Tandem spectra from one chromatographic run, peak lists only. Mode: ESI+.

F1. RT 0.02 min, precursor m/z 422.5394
**Medium** 98.974,112.993,134.993,153.007
**Tall** 131.001,149.011,167.023

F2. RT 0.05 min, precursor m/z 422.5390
**Medium** 276.484,297.487,308.493,317.488,318.494,327.500,366.509,376.520
**Tall** 131.001,149.014,167.023

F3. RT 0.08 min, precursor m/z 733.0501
**Short** 115.036,318.972
**Medium** 131.002,149.011,167.020,602.021,623.037
**Tall** 377.015,622.028,644.010

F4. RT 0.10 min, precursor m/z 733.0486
**Short** 115.037,386.021,397.026,601.987,602.025,645.000,697.982
**Medium** 131.001,149.012,167.022,377.015,623.033,644.015
**Tall** 622.030

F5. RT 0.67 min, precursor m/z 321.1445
**Short** 84.044,116.067,120.079,130.067,136.068,142.066,146.062,149.062,158.059,162.089,177.054,186.079,189.097,209.094,227.101,232.109,248.127,255.119,257.129,262.122,321.143
**Medium** 132.045,132.079,161.079,177.103,181.098,244.107
**Tall** 160.076

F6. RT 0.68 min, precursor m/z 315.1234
**Short** 70.066,86.096,106.038,108.044,114.055,116.071,136.070,140.069,142.090,149.015,150.063,155.080,156.097,164.069,186.124,201.125,209.096,227.103
**Medium** 105.033,180.087,181.091
**Tall** 149.060

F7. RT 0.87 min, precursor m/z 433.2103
**Short** 72.081,86.096,104.055,117.073,118.066,132.079,144.080,151.041,152.071,159.093,173.091,182.093,187.111,199.072,201.085,207.112,215.140,217.047,226.067,227.074,229.112,229.153
**Medium** 116.072,146.059,189.073,205.097
**Tall** 188.070

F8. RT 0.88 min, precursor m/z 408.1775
**Short** 132.080,144.081,147.061,159.090,160.077,170.059,189.073,206.103
**Medium** 146.060,205.097
**Tall** 188.070

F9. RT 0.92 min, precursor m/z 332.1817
**Short** 84.044,128.072,129.102,130.052,136.076,146.060,151.069,160.074,187.105,197.128,203.138,205.099,206.032,217.118,243.137,261.056,318.138
**Medium** 86.097,105.034,150.063,188.071
**Tall** 149.059

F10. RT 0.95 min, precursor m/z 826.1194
**Short** 189.072,206.101
**Medium** 188.071,205.096,623.031
**Tall** 622.029

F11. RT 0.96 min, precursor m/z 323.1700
**Short** 70.066,84.045,110.072,117.032,120.081,127.041,130.065,132.043,132.081,146.060,147.122,149.058,150.062,156.080,159.090,178.059,182.099,188.074,213.121,303.133,305.149,321.153
**Medium** 144.082,145.029,160.077,181.097,323.172
**Tall** 177.055

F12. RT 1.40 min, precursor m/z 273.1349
**Short** 110.078,120.054,142.051,142.095,255.116
**Medium** 119.049,121.074,127.096,138.082,140.092,156.082,183.075,184.076,202.081,213.100,229.079
**Tall** 139.086,147.044

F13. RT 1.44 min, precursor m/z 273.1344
**Short** 111.090,112.084,114.058,129.073,144.079,168.076,213.101,229.083,273.135
**Medium** 119.049,127.100,130.068,138.079,140.089,156.079,159.089,183.078,202.086
**Tall** 139.086,147.044,184.076

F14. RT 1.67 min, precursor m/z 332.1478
**Short** 84.082,86.094,116.069,187.142,188.069
**Medium** 105.033,150.063
**Tall** 149.059

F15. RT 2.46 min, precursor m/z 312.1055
**Short** 167.022,193.040,221.040,239.039,312.109
**Medium** 105.034,131.003,149.012
**Tall** 149.060

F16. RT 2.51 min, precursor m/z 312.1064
**Short** 167.021,175.024,240.083
**Medium** 105.033,131.001,149.012
**Tall** 149.059

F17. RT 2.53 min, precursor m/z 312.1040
**Short** 154.086,167.023,221.033
**Medium** 105.034,131.003,149.012
**Tall** 149.060

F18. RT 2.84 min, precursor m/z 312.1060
**Short** 111.046,129.104,152.067,167.024,222.072,224.160,239.040,251.091,312.105
**Medium** 105.034,131.002,149.011,240.084
**Tall** 149.060

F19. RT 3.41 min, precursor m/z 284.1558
**Short** 70.065,130.098,131.082,143.049,148.125,155.093,157.108,179.085,191.085,208.085,209.097,218.072,229.074,236.078,238.092,248.078
**Medium** 171.045,173.104,207.080,219.080,235.076,237.092,247.075,264.073,266.089
**Tall** 147.124,263.070,265.085

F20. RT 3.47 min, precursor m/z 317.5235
**Short** 106.038,128.070,139.039,143.118,147.044,147.123,155.087,168.069,173.102,178.089,188.066,202.063,211.116,235.071,254.166,265.093,266.088,285.168,293.083,307.095,309.072,310.074
**Medium** 86.098,105.034,110.072,150.062,308.070
**Tall** 149.060

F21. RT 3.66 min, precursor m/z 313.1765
**Short** 145.143,150.061,167.061,168.071,171.126,201.055,207.087,212.089,213.069,222.076,236.094,237.101,292.074,293.084,307.100,308.067
**Medium** 105.033,120.081,185.071,186.092,211.087,235.087,239.083,247.086,265.095,284.113
**Tall** 149.061,283.107

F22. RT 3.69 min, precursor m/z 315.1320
**Short** 103.054,121.083,131.129,146.064,147.043,149.012,150.062,167.061,188.069,207.089,213.066,222.081,223.083,235.085,236.089,239.081,247.089,265.106,284.107,293.081,295.101,308.069
**Medium** 105.034,120.079,185.072,211.089,283.107
**Tall** 149.059

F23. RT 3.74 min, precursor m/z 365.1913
**Short** 70.066,110.075,120.079,130.103,138.054,144.084,154.088,164.073,207.063,216.102,221.129,228.101,232.109,248.140,249.124,252.082,264.141,265.082,275.170,278.056
**Medium** 129.100,155.081,190.085,263.149
**Tall** 262.155

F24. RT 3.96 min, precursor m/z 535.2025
**Short** 115.038,130.049,156.075,159.091,167.070,171.113,177.035,177.054,211.146,215.134,229.119,235.106,277.110,312.197,331.116,355.120,356.119,397.129
**Medium** 70.065,86.096,110.072,120.080,129.104,168.102,213.122,343.115,367.120
**Tall** 535.199

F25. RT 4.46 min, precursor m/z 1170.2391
**Short** 155.118,233.130,314.182,325.154,456.262,562.279,808.402,912.456,1025.546,1164.245
**Medium** 183.112,201.142,229.135,261.124,343.181,344.162,362.174,455.262,569.304,683.351,737.363,754.383,1163.899,1164.574
**Tall** 200.140,228.134,342.178,1170.239

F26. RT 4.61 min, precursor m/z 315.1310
**Short** 128.060,130.065,131.001,145.047,149.015,152.071,153.056,157.085,158.091,168.082,170.096,183.091,185.079,193.076,213.055,213.075
**Medium** 105.033,129.069,150.065,184.075,211.086,212.071
**Tall** 149.059,156.081

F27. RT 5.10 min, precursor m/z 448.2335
**Short** 100.076,116.073,129.073,181.050,208.035,264.100,265.106,298.098,325.079,326.089,338.087,381.144
**Medium** 128.071,210.047
**Tall** 209.044

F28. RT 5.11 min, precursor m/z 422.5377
**Medium** 112.991,167.024,393.964,413.967,420.166
**Tall** 131.002,149.011

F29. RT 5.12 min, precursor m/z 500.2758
**Short** 110.072,136.063,194.166,236.144,246.124,258.124,259.133,274.155,332.089,332.164,342.215,354.179,388.225,410.282,420.269,439.280,456.288
**Medium** 95.060,112.087,178.134,192.149,221.146,327.194,331.081,369.205,370.211,438.275
**Tall** 220.145

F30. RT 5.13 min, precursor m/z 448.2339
**Short** 70.066,135.083,205.050,221.084,233.083,245.085,247.093,265.106,289.098,314.123,363.178,381.143,445.262
**Medium** 128.071,210.047,305.133
**Tall** 209.044

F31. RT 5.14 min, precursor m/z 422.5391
**Medium** 112.991,134.998,167.025,275.124,359.260,360.266
**Tall** 131.003,149.011

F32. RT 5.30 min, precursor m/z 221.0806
**Short** 139.037,179.032,207.066,215.022
**Tall** 205.050,206.059,221.082

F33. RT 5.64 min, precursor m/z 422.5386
**Medium** 167.023,331.956
**Tall** 131.002,149.012

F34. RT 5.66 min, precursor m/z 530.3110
**Short** 150.100,169.106,236.163,330.279,331.193,426.312,455.330,510.249,511.209,528.298
**Medium** 425.317,530.313
**Tall** 168.102

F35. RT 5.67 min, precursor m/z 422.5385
**Medium** 162.975,167.020,285.083,393.969
**Tall** 131.002,149.011

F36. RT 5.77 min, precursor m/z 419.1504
**Short** 131.002,149.010,167.021,248.031,275.133,299.091,300.084,350.086,356.155,417.180
**Medium** 231.021,287.087,355.153
**Tall** 230.018,286.080

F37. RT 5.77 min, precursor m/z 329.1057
**Short** 131.002,149.013,181.012,208.097,209.000,210.044
**Medium** 105.033,163.036,181.049
**Tall** 149.060,209.044

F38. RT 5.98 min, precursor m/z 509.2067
**Short** 281.095,295.053,308.126,311.113,317.107,322.106,393.180,395.143,435.170,453.184
**Medium** 131.000,149.011,167.023,307.124,321.105,327.107,340.120,353.130,355.160,357.123,373.168,374.169,381.193,392.183,410.192,447.207
**Tall** 391.180,409.189

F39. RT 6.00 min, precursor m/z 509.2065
**Short** 322.110,325.095,331.164,340.123,343.104,381.202,413.147,435.165,453.181
**Medium** 131.002,149.013,167.022,195.056,299.113,307.085,307.122,317.112,341.125,353.132,355.161,357.123,379.104,392.184,410.196,447.208
**Tall** 373.169,391.181,409.190

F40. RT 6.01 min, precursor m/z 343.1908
**Short** 183.029,285.079
**Medium** 105.034,163.077
**Tall** 165.018

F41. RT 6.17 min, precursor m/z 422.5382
**Medium** 167.019,288.480,297.486,307.492,317.498,328.499,348.492,376.514
**Tall** 131.002,149.012

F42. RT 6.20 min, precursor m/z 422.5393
**Medium** 112.996,167.021
**Tall** 131.000,149.010

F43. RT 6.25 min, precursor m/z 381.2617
**Short** 147.080,163.077,167.033,179.065,189.089,189.127,193.087,201.123,205.088,217.084,219.137,221.078,227.086,235.128,236.138,239.090,259.133,260.140,261.153,271.129,275.124,289.142,343.190,345.200
**Medium** 217.124,277.144
**Tall** 381.262

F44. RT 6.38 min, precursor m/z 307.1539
**Short** 113.061,131.004,166.022,183.030,195.036,233.080,252.095
**Medium** 163.038,165.018,181.050,251.093
**Tall** 139.039

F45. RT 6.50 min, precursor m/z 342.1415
**Short** 105.034,141.017,163.076,166.022,286.082
**Medium** 183.029,285.076
**Tall** 165.019

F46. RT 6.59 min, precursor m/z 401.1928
**Short** 234.114,261.068,278.076,280.119,301.141,311.126,317.128,332.124,334.142,367.184
**Medium** 316.130,329.138,385.200
**Tall** 260.065

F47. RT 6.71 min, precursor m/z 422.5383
**Medium** 132.007,149.060,167.022,191.071,217.123,221.080,259.132,265.123,269.938,273.151,275.131,283.130,287.131,288.134,289.140,301.144,317.132,319.151,325.178,331.954,343.190,357.216,373.965,393.970
**Tall** 131.001,149.012

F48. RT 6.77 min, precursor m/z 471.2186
**Short** 270.085,279.092,309.104,347.094,369.138,408.227
**Medium** 257.033,275.042,283.094,295.092,297.100,323.124,327.112,338.149,340.160,343.107,343.157,354.101,387.150,395.175,402.148,406.163,407.220,424.176,441.180
**Tall** 339.156,405.159,423.170

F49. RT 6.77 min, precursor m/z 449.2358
**Short** 193.050
**Medium** 206.053,262.116
**Tall** 205.049,261.112

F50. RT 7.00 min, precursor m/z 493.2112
**Short** 275.132,353.170
**Medium** 184.075,225.077,246.048,273.064,286.037,293.107,305.106,311.111,323.118,341.125,351.109,353.127,357.122,359.074,368.113,373.171,383.152,402.170,409.189,438.194,455.186,479.207
**Tall** 401.165,419.174,420.180,437.183

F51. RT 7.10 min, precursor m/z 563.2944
**Medium** 69.071,97.064,221.080,227.092,239.091,261.149,277.141,289.146,295.155,305.121,315.140,327.195,340.163,341.126,345.151,345.205,364.179,364.681,369.122,373.185,373.684,382.189,383.158,420.172,438.189
**Tall** 401.166,419.174,437.184

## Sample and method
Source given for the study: food metagenome
Acquired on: maXis
Extract: ethanol-water
Material: beverage
Method: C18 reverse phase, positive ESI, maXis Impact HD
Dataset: GFOP - Food - Plate1-26;28
Keywords: Food, Global FoodOmics, GFOP, Beverage
